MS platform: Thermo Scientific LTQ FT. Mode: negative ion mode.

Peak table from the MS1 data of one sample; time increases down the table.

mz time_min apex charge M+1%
721.332 39.67 7.7e2 - -
703.321 39.72 2.8e3 - -
509.240 39.76 5.1e3 - -
555.246 39.76 4.0e3 1 27
1150.571 39.76 2.2e3 1 60
577.229 39.76 1.2e3 - -
1145.624 39.76 1.0e3 - -
417.168 39.82 9.0e2 - -
729.212 39.82 7.5e2 - -
591.229 39.86 9.0e2 - -
523.241 39.91 5.5e3 1 21
477.235 39.91 1.4e3 - -
705.336 39.96 9.2e2 - -
649.254 40.01 5.2e3 1 31
543.283 40.01 1.9e3 - -
881.350 40.06 2.2e3 1 42
759.310 40.06 2.0e3 - -
529.267 40.11 1.2e3 - -
967.518 40.15 8.1e3 1 47
289.950 40.15 9.1e2 - -
537.293 40.21 8.3e3 1 28
444.091 40.21 1.8e3 1 20
605.281 40.21 1.3e3 - -
1028.352 40.21 1.2e3 1 52
329.234 40.21 1.1e3 - -
1160.554 40.26 2.5e3 1 71
572.066 40.26 9.1e2 - -
745.332 40.26 8.1e2 - -
1266.532 40.26 7.4e2 - -
691.320 40.30 7.8e2 - -
619.242 40.35 8.0e2 - -
848.367 40.35 7.6e2 - -
316.948 40.40 1.2e3 - -
302.924 40.40 7.8e2 - -
551.215 40.45 3.0e3 1 31
180.973 40.45 1.0e3 - -
809.254 40.49 4.7e3 1 51
384.080 40.49 1.2e3 - -
1179.440 40.49 7.7e2 - -
921.511 40.54 1.0e4 1 51
1035.504 40.54 5.2e3 1 58
453.250 40.54 5.0e3 1 27
567.243 40.54 2.4e3 1 28
506.256 40.54 2.4e3 - -
1141.483 40.54 2.1e3 - -
673.221 40.54 1.7e3 - -
957.488 40.54 1.4e3 - -
426.135 40.54 1.0e3 - -
1143.481 40.59 1.6e3 1 68
675.217 40.59 1.2e3 - -
701.237 40.64 4.3e3 1 41
1062.553 40.64 3.4e3 1 52
775.306 40.64 2.3e3 1 37
849.324 40.64 8.1e2 - -
703.320 40.69 4.8e3 1 41
219.966 40.69 2.4e3 - -
529.267 40.69 1.5e3 - -
931.291 40.69 1.4e3 - -
777.321 40.69 1.0e3 - -
578.278 40.73 2.1e3 - -
531.182 40.73 1.9e3 - -
1181.614 40.73 1.1e3 - -
406.061 40.78 1.2e3 - -
737.306 40.88 1.6e3 1 44
1149.704 40.88 8.5e2 - -
875.464 40.92 8.0e2 - -
833.294 40.92 7.3e2 - -
371.126 40.97 1.3e3 - -
416.908 41.02 1.7e3 - -
1141.604 41.16 1.2e3 - -
432.168 41.21 1.1e3 - -
342.171 41.26 1.8e3 - -
354.937 41.31 3.7e3 - -
438.932 41.31 2.6e3 - -
417.094 41.31 2.4e3 - -
655.232 41.36 6.3e3 1 39
659.373 41.36 9.1e2 - -
847.364 41.41 2.2e3 1 50
322.123 41.41 1.4e3 1 25
282.114 41.41 7.6e2 - -
729.260 41.51 1.4e3 - -
1007.512 41.56 2.4e3 1 55
881.349 41.66 2.9e3 1 45
981.532 41.71 3.4e3 1 42
695.315 41.71 8.3e2 - -
553.227 41.76 8.2e2 - -
485.082 41.76 7.6e2 - -
857.319 41.80 8.1e2 - -
208.063 41.80 8.0e2 - -
851.338 41.85 1.0e3 - -
597.254 41.89 7.0e3 1 31
687.325 41.89 2.5e3 - -
665.242 41.89 1.2e3 - -
771.219 41.89 1.1e3 - -
749.236 41.89 8.8e2 - -
356.934 41.94 2.5e3 - -
743.316 41.94 1.2e3 - -
819.331 41.94 7.3e2 - -
263.129 42.03 3.8e3 - -
309.135 42.03 2.0e3 - -
